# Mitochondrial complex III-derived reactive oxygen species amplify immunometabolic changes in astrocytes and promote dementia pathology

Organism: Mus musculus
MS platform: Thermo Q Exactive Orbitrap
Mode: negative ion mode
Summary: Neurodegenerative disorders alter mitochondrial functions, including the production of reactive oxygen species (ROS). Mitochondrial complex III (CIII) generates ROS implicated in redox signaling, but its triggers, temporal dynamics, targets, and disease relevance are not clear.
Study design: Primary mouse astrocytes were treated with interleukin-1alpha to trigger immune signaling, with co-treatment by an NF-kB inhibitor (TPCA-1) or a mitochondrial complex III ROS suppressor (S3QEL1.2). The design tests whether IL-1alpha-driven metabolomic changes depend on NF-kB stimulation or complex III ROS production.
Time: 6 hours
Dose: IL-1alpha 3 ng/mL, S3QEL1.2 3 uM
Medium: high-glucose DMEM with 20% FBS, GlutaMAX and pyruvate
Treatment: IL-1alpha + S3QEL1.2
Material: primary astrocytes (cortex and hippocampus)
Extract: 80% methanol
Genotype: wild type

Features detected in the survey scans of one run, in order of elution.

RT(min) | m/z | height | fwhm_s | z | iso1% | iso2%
12.93 | 139.015 | 1.1e5 | 301 | - | - | -
12.93 | 157.087 | 1.0e5 | 305 | - | - | -
12.93 | 414.885 | 5.7e4 | 17 | - | - | -
12.93 | 305.032 | 5.5e4 | 10 | - | - | -
12.93 | 157.050 | 5.2e4 | 288 | - | - | -
12.93 | 168.030 | 4.0e4 | 28 | - | - | -
12.93 | 133.040 | 3.7e4 | 26 | - | - | -
12.93 | 152.046 | 3.3e4 | 25 | - | - | -
12.95 | 142.051 | 4.1e5 | 288 | - | - | -
12.95 | 608.836 | 2.0e5 | 25 | - | - | -
12.95 | 434.864 | 1.1e5 | 17 | - | - | -
12.95 | 523.057 | 9.8e4 | 11 | - | - | -
12.95 | 98.949 | 8.6e4 | 42 | - | - | -
12.95 | 630.818 | 7.4e4 | 19 | - | - | -
12.95 | 136.040 | 7.3e4 | 294 | - | - | -
12.95 | 484.986 | 4.6e4 | 6 | - | - | -
12.95 | 114.002 | 4.4e4 | 10 | - | - | -
12.95 | 169.062 | 4.0e4 | 20 | - | - | -
12.95 | 828.736 | 3.6e4 | 7 | - | - | -
12.95 | 116.972 | 3.4e4 | 20 | - | - | -
12.95 | 145.025 | 3.2e4 | 53 | - | - | -
12.95 | 181.025 | 3.1e4 | 19 | - | - | -
12.95 | 219.051 | 3.0e4 | 11 | - | - | -
12.97 | 336.954 | 1.1e5 | 14 | - | - | -
12.97 | 102.056 | 1.0e5 | 303 | - | - | -
12.97 | 133.024 | 9.1e4 | 18 | - | - | -
12.97 | 201.135 | 5.1e4 | 15 | - | - | -
12.97 | 728.792 | 5.0e4 | 15 | - | - | -
12.97 | 167.046 | 4.4e4 | 22 | - | - | -
12.97 | 112.922 | 4.2e4 | 10 | - | - | -
12.97 | 121.041 | 4.0e4 | 16 | - | - | -
12.97 | 116.043 | 4.0e4 | 7 | - | - | -
12.97 | 335.957 | 2.8e4 | 9 | - | - | -
12.99 | 237.980 | 4.6e5 | 14 | - | - | -
12.99 | 425.080 | 4.1e5 | 14 | 1 | 17 | 9
12.99 | 281.978 | 3.1e5 | 11 | - | - | -
12.99 | 632.781 | 1.0e5 | 20 | - | - | -
12.99 | 114.056 | 9.8e4 | 296 | - | - | -
12.99 | 458.852 | 6.6e4 | 17 | - | - | -
12.99 | 730.757 | 3.9e4 | 16 | - | - | -
13.01 | 308.098 | 1.5e5 | 14 | - | - | -
13.01 | 532.842 | 1.1e5 | 17 | - | - | -
13.01 | 108.045 | 4.5e4 | 285 | - | - | -
13.01 | 654.762 | 4.2e4 | 7 | - | - | -
13.01 | 114.936 | 4.1e4 | 74 | - | - | -
13.01 | 153.019 | 4.0e4 | 15 | - | - | -
13.03 | 274.025 | 4.6e5 | 11 | 1 | 11 | 40
13.03 | 143.108 | 8.2e4 | 294 | - | - | -
13.03 | 379.955 | 8.0e4 | 10 | - | - | -
13.03 | 406.075 | 7.5e4 | 11 | - | - | -
13.03 | 140.012 | 6.2e4 | 21 | - | - | -
13.03 | 232.939 | 5.8e4 | 16 | - | - | -
13.03 | 331.947 | 5.5e4 | 12 | - | - | -
13.03 | 434.930 | 5.3e4 | 7 | - | - | -
13.03 | 401.937 | 5.1e4 | 9 | - | - | -
13.03 | 391.966 | 3.9e4 | 6 | - | - | -
13.03 | 128.072 | 3.1e4 | 9 | - | - | -
13.06 | 132.973 | 2.1e5 | 12 | - | - | -
13.06 | 196.013 | 9.4e4 | 12 | - | - | -
13.06 | 272.947 | 8.0e4 | 31 | - | - | -
13.06 | 141.056 | 3.7e4 | 121 | - | - | -
13.06 | 162.049 | 3.2e4 | 49 | - | - | -
13.08 | 72.993 | 1.3e5 | 21 | - | - | -
13.08 | 290.981 | 1.2e5 | 12 | - | - | -
13.08 | 126.031 | 1.1e5 | 21 | - | - | -
13.08 | 164.035 | 5.2e4 | 15 | - | - | -
13.08 | 350.950 | 4.1e4 | 14 | - | - | -
13.10 | 127.015 | 3.9e5 | 77 | - | - | -
13.10 | 133.022 | 2.7e5 | 11 | - | - | -
13.10 | 111.020 | 2.6e5 | 278 | - | - | -
13.10 | 133.004 | 1.7e5 | 11 | - | - | -
13.10 | 919.866 | 1.0e5 | 13 | - | - | -
13.10 | 252.973 | 9.9e4 | 12 | - | - | -
13.10 | 227.015 | 5.9e4 | 28 | - | - | -
13.10 | 149.024 | 4.9e4 | 127 | - | - | -
13.10 | 144.038 | 4.7e4 | 88 | - | - | -
13.10 | 161.035 | 4.5e4 | 6 | - | - | -
13.10 | 351.104 | 4.5e4 | 9 | - | - | -
13.10 | 127.999 | 3.2e4 | 20 | - | - | -
13.12 | 133.055 | 2.0e5 | 13 | - | - | -
13.12 | 266.967 | 1.9e5 | 11 | - | - | -
13.12 | 241.012 | 1.8e5 | 15 | - | - | -
13.12 | 308.992 | 1.7e5 | 10 | - | - | -
13.12 | 821.889 | 1.6e5 | 23 | - | - | -
13.12 | 117.056 | 8.7e4 | 295 | - | - | -
13.12 | 152.035 | 7.8e4 | 293 | - | - | -
13.12 | 97.041 | 5.4e4 | 65 | - | - | -
13.12 | 115.008 | 5.3e4 | 11 | - | - | -
13.12 | 114.998 | 4.9e4 | 10 | - | - | -
13.12 | 843.869 | 4.5e4 | 5 | - | - | -
13.12 | 661.979 | 4.5e4 | 9 | - | - | -
13.12 | 799.918 | 4.3e4 | 9 | - | - | -
13.12 | 215.005 | 3.4e4 | 15 | - | - | -
13.12 | 197.056 | 3.3e4 | 59 | - | - | -
13.12 | 122.033 | 3.3e4 | 25 | - | - | -
13.14 | 701.942 | 1.6e5 | 20 | - | - | -
13.14 | 724.912 | 1.6e5 | 21 | - | - | -
13.14 | 338.988 | 1.5e5 | 16 | - | - | -
13.14 | 115.015 | 1.0e5 | 296 | - | - | -
13.14 | 127.051 | 6.8e4 | 298 | - | - | -
13.14 | 154.051 | 5.6e4 | 32 | - | - | -
13.14 | 156.998 | 5.3e4 | 292 | - | - | -
13.16 | 313.462 | 1.3e5 | 18 | - | - | -
13.16 | 283.264 | 7.7e4 | 304 | - | - | -
13.16 | 675.423 | 5.7e4 | 13 | 2 | 103 | -
13.16 | 260.860 | 4.7e4 | 11 | - | - | -
13.16 | 303.012 | 4.5e4 | 7 | - | - | -
13.16 | 173.082 | 4.2e4 | 13 | - | - | -
13.16 | 386.969 | 3.2e4 | 5 | - | - | -
13.18 | 282.462 | 2.0e5 | 13 | - | - | -
13.18 | 202.026 | 1.3e5 | 23 | - | - | -
13.18 | 264.976 | 1.3e5 | 16 | - | - | -
13.18 | 286.478 | 8.5e4 | 15 | - | - | -
13.18 | 127.040 | 6.7e4 | 289 | - | - | -
13.18 | 272.480 | 5.4e4 | 11 | - | - | -
13.18 | 176.981 | 4.8e4 | 36 | - | - | -
13.18 | 217.003 | 4.7e4 | 20 | - | - | -
13.18 | 129.092 | 4.3e4 | 85 | - | - | -
13.18 | 154.026 | 4.1e4 | 77 | - | - | -
13.20 | 516.972 | 4.1e5 | 11 | 2 | 43 | -
13.20 | 311.469 | 2.4e5 | 13 | 2 | 31 | -
13.20 | 349.054 | 1.5e5 | 20 | - | - | -
13.20 | 725.911 | 1.2e5 | 21 | - | - | -
13.20 | 236.987 | 8.5e4 | 17 | - | - | -
13.20 | 319.043 | 8.4e4 | 21 | - | - | -
13.20 | 734.904 | 6.2e4 | 10 | - | - | -
13.20 | 126.499 | 4.6e4 | 16 | - | - | -
13.20 | 308.968 | 4.5e4 | 20 | - | - | -
13.20 | 781.455 | 4.0e4 | 16 | 2 | 88 | -
13.20 | 95.014 | 3.5e4 | 51 | - | - | -
13.20 | 149.035 | 3.4e4 | 37 | - | - | -
13.20 | 96.987 | 3.4e4 | 12 | - | - | -
13.22 | 252.490 | 3.4e5 | 13 | 2 | 17 | -
13.22 | 535.037 | 2.5e5 | 13 | 1 | 16 | -
13.22 | 527.955 | 2.3e5 | 7 | 2 | 36 | -
13.22 | 576.948 | 1.3e5 | 10 | 2 | 50 | -
13.22 | 157.123 | 1.2e5 | 293 | - | - | -
13.22 | 565.962 | 8.9e4 | 13 | 2 | 54 | -
13.22 | 647.916 | 7.8e4 | 26 | - | - | -
13.22 | 609.961 | 7.3e4 | 16 | - | - | -
13.22 | 626.436 | 6.0e4 | 13 | - | - | -
13.22 | 199.170 | 5.4e4 | 101 | - | - | -
13.22 | 155.071 | 3.8e4 | 6 | - | - | -
13.22 | 770.469 | 3.0e4 | 6 | - | - | -
13.24 | 506.026 | 1.5e5 | 16 | - | - | -
13.24 | 113.036 | 1.3e5 | 304 | - | - | -
13.24 | 674.923 | 9.4e4 | 15 | 1 | 62 | -
13.24 | 212.980 | 7.0e4 | 13 | - | - | -
13.24 | 830.443 | 6.3e4 | 10 | 2 | 57 | -
13.24 | 595.490 | 5.2e4 | 12 | - | - | -
13.24 | 123.902 | 3.9e4 | 130 | - | - | -
13.24 | 508.012 | 3.3e4 | 7 | - | - | -
13.24 | 183.041 | 2.8e4 | 30 | - | - | -
13.26 | 546.502 | 1.2e5 | 11 | 2 | 53 | -
13.26 | 126.031 | 8.7e4 | 7 | - | - | -
13.26 | 745.894 | 8.0e4 | 30 | - | - | -
13.26 | 127.004 | 6.6e4 | 16 | - | - | -
13.26 | 321.480 | 4.7e4 | 9 | - | - | -
13.26 | 563.934 | 4.2e4 | 12 | - | - | -
13.26 | 139.999 | 4.1e4 | 27 | - | - | -
13.26 | 135.031 | 4.1e4 | 11 | - | - | -
13.26 | 92.025 | 3.2e4 | 6 | - | - | -
13.26 | 88.012 | 3.2e4 | 16 | - | - | -
13.26 | 185.057 | 2.9e4 | 11 | - | - | -
13.28 | 149.009 | 3.0e5 | 15 | - | - | -
13.28 | 663.024 | 1.1e5 | 15 | - | - | -
13.28 | 316.954 | 1.1e5 | 15 | - | - | -
13.28 | 527.971 | 1.0e5 | 21 | - | - | -
13.28 | 139.017 | 7.1e4 | 51 | - | - | -
13.28 | 136.991 | 5.7e4 | 41 | - | - | -
13.28 | 203.140 | 4.0e4 | 19 | - | - | -
13.28 | 189.004 | 3.6e4 | 10 | - | - | -
13.28 | 155.035 | 3.5e4 | 19 | - | - | -
13.28 | 664.972 | 2.8e4 | 6 | - | - | -
13.30 | 159.066 | 6.4e4 | 261 | - | - | -
13.30 | 134.025 | 3.3e4 | 58 | - | - | -
13.30 | 138.056 | 3.2e4 | 287 | - | - | -
13.32 | 87.020 | 1.3e5 | 301 | - | - | -
13.32 | 565.001 | 1.2e5 | 13 | - | - | -
13.32 | 141.264 | 5.8e4 | 14 | - | - | -
13.32 | 170.997 | 5.1e4 | 34 | - | - | -
13.32 | 564.988 | 4.0e4 | 12 | - | - | -
13.32 | 636.929 | 4.0e4 | 11 | - | - | -
13.32 | 172.098 | 3.9e4 | 237 | - | - | -
13.32 | 822.890 | 3.9e4 | 22 | - | - | -
13.32 | 510.844 | 3.3e4 | 25 | - | - | -
13.32 | 198.899 | 2.9e4 | 24 | - | - | -
13.32 | 145.087 | 2.9e4 | 37 | - | - | -
13.32 | 150.002 | 2.9e4 | 262 | - | - | -
13.34 | 260.025 | 1.2e5 | 12 | 1 | 27 | -
13.34 | 685.007 | 9.5e4 | 16 | - | - | -
13.34 | 587.029 | 6.3e4 | 16 | - | - | -
13.34 | 133.052 | 5.7e4 | 76 | - | - | -
13.34 | 782.984 | 5.6e4 | 15 | - | - | -
13.34 | 270.002 | 4.3e4 | 9 | - | - | -
13.34 | 157.062 | 4.1e4 | 17 | - | - | -
13.34 | 358.948 | 3.4e4 | 6 | - | - | -
13.34 | 291.018 | 3.3e4 | 12 | - | - | -
13.34 | 142.026 | 3.2e4 | 69 | - | - | -
13.36 | 116.035 | 2.8e5 | 257 | - | - | -
